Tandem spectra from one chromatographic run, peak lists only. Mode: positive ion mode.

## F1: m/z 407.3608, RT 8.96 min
161.132 : 19
189.095 : 16
203.183 : 21
205.207 : 16
218.202 : 17
292.199 : 18
389.341 : 17
405.308 : 19
405.327 : 16
407.359 : 100

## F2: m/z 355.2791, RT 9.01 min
141.931 : 3
163.154 : 13
230.170 : 8
266.799 : 8
353.370 : 12
355.279 : 100

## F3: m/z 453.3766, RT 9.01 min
95.088 : 34
161.126 : 30
175.133 : 29
179.149 : 27
197.163 : 51
199.157 : 22
277.214 : 30
417.340 : 25
451.368 : 28
453.372 : 100

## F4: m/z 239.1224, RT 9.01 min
105.040 : 24
117.087 : 35
123.037 : 30
127.079 : 21
163.077 : 100
209.942 : 5

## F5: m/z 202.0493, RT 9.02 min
133.003 : 5
141.091 : 17
202.050 : 100

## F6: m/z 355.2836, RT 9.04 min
207.198 : 8
222.046 : 9
331.164 : 7
335.206 : 6
335.301 : 7
353.185 : 7
353.282 : 9
353.312 : 6
353.361 : 9
355.289 : 100

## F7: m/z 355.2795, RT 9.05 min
187.052 : 64
194.205 : 95
345.098 : 19
353.190 : 64
353.267 : 100
353.304 : 38

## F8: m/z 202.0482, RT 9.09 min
185.134 : 100

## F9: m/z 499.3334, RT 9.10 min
125.058 : 8
145.031 : 8
193.126 : 10
221.155 : 8
231.132 : 9
251.197 : 8
480.395 : 8
496.406 : 13
497.209 : 10
499.330 : 100

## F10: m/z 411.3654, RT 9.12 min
83.087 : 8
163.138 : 7
195.133 : 7
233.190 : 14
311.252 : 10
392.380 : 8
394.345 : 9
395.319 : 7
409.353 : 21
411.360 : 100

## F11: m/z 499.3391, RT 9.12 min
127.089 : 91
127.117 : 100
133.084 : 72
177.106 : 81
323.237 : 66
326.251 : 66
337.328 : 82
341.342 : 59
366.966 : 62
479.405 : 57

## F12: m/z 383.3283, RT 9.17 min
97.068 : 10
121.101 : 7
133.109 : 5
149.091 : 5
163.116 : 5
190.165 : 5
201.143 : 5
270.200 : 5
381.313 : 11
383.332 : 100

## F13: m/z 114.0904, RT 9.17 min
113.026 : 13
114.089 : 100

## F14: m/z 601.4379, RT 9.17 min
317.109 : 17
317.174 : 99
318.174 : 13
319.187 : 17
365.119 : 13
365.144 : 17
411.362 : 92
412.366 : 43
599.468 : 14
601.445 : 100

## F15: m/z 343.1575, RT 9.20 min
163.039 : 22
163.076 : 100
164.081 : 15
165.128 : 14
341.133 : 5
341.253 : 35
341.365 : 10

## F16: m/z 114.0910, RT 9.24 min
97.090 : 14
114.090 : 100

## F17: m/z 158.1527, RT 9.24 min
81.071 : 23
96.319 : 4
131.080 : 21
158.152 : 100

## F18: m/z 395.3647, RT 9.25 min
81.071 : 6
111.118 : 6
123.123 : 6
133.097 : 12
159.097 : 6
160.125 : 6
173.127 : 8
189.169 : 7
199.149 : 8
395.362 : 100

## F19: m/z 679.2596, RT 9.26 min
283.263 : 45
337.104 : 43
338.107 : 8
365.136 : 100
366.141 : 22
391.254 : 8
661.478 : 6
676.612 : 6
677.497 : 8
677.522 : 7

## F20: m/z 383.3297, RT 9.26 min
112.118 : 10
205.195 : 10
211.118 : 13
211.159 : 8
217.201 : 9
247.237 : 27
250.044 : 10
339.334 : 8
381.346 : 7
383.324 : 100

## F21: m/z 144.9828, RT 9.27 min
121.952 : 17
121.969 : 100
144.985 : 96

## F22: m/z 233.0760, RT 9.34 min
189.107 : 100

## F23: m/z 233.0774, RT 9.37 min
178.847 : 8
217.161 : 20
233.078 : 100

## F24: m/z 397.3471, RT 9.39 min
146.108 : 12
160.095 : 12
162.143 : 13
170.081 : 12
173.136 : 14
175.109 : 15
181.182 : 12
295.214 : 16
395.372 : 61
397.353 : 100

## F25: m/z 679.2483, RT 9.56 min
283.258 : 23
284.266 : 11
337.101 : 34
338.112 : 9
365.136 : 100
366.145 : 21
676.521 : 8
676.615 : 14
677.523 : 13
677.615 : 9

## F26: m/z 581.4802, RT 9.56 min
247.177 : 4
297.249 : 5
299.255 : 13
317.173 : 5
395.374 : 6
411.311 : 6
411.346 : 6
412.365 : 7
579.400 : 7
581.473 : 100

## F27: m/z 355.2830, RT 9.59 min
121.092 : 98
165.118 : 63
222.042 : 100
231.091 : 81
240.065 : 84
261.223 : 37
338.671 : 32
353.234 : 42

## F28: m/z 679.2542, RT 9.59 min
267.152 : 7
283.264 : 39
284.265 : 11
337.102 : 35
338.107 : 18
365.140 : 100
366.140 : 24
676.604 : 11
677.528 : 7
677.581 : 8

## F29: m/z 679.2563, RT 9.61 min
283.259 : 35
284.260 : 6
337.104 : 84
339.113 : 9
365.082 : 14
365.133 : 100
366.122 : 22
366.146 : 36
677.523 : 10
677.594 : 7

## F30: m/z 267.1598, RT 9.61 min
208.139 : 100

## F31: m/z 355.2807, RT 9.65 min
338.337 : 8
353.238 : 13
355.283 : 100

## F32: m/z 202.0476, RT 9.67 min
93.064 : 14
132.098 : 11
179.958 : 15
202.051 : 100

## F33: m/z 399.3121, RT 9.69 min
81.935 : 5
109.064 : 11
236.179 : 7
315.186 : 6
337.100 : 7
360.199 : 6
383.224 : 12
397.340 : 7
397.372 : 7
399.307 : 100

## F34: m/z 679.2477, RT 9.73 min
177.137 : 5
283.264 : 7
284.263 : 7
337.104 : 44
338.030 : 5
338.106 : 14
365.131 : 100
366.137 : 27
367.133 : 6
676.595 : 6

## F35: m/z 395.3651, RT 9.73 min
95.082 : 86
147.121 : 66
159.112 : 69
160.083 : 96
187.139 : 100
191.169 : 87
213.165 : 77
239.130 : 88
337.095 : 61
377.325 : 62

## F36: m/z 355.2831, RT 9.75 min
111.015 : 6
262.327 : 2
288.896 : 3
295.009 : 10
299.055 : 4
337.225 : 5
355.282 : 100

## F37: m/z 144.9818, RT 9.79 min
103.962 : 17
118.968 : 5
121.969 : 100
144.986 : 62

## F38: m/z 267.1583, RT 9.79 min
86.036 : 4
183.094 : 23
191.101 : 23
209.124 : 28
228.126 : 14
250.161 : 13
265.254 : 13
267.155 : 100

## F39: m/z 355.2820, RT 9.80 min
187.053 : 89
222.048 : 17
242.043 : 100
285.014 : 58
337.170 : 34
353.255 : 95
353.309 : 80

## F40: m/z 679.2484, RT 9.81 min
283.262 : 5
337.105 : 82
338.081 : 6
365.133 : 100
366.140 : 20
367.148 : 6
381.363 : 5
677.539 : 5

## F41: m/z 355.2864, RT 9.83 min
267.126 : 3
353.015 : 4
355.285 : 100

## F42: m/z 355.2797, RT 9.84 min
184.891 : 9
198.035 : 10
355.280 : 100

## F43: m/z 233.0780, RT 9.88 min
116.988 : 1
197.190 : 2
233.080 : 100

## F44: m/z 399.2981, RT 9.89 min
97.095 : 100
167.172 : 85
193.189 : 75
330.296 : 82
342.175 : 29
369.198 : 51
377.840 : 99
395.243 : 32
397.393 : 51

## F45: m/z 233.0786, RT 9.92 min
124.083 : 2
149.068 : 4
214.996 : 3
233.078 : 100

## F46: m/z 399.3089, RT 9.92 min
95.056 : 13
216.906 : 15
315.013 : 15
337.084 : 9
338.113 : 15
341.219 : 13
343.225 : 12
352.792 : 11
381.176 : 9
399.304 : 100

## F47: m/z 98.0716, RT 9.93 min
97.075 : 13
98.073 : 100

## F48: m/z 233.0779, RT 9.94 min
96.923 : 9
169.121 : 8
215.127 : 17
233.079 : 100

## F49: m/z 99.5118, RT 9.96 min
94.944 : 71
97.013 : 100

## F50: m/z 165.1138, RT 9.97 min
84.962 : 100
102.964 : 64
125.061 : 35
142.965 : 34
143.956 : 31
143.978 : 34
143.994 : 78
148.083 : 60
149.077 : 34
162.007 : 72

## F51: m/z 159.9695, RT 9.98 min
97.970 : 29
99.932 : 27
117.955 : 10
118.970 : 29
135.974 : 28
136.967 : 18
141.955 : 27
148.963 : 16
159.969 : 100

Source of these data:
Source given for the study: environmental samples
Mass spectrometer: maXis
Material: soil swab near human cadaver
Method: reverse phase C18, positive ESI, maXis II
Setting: temperate forest facility
Treatment: cadaver decomposition
Dataset: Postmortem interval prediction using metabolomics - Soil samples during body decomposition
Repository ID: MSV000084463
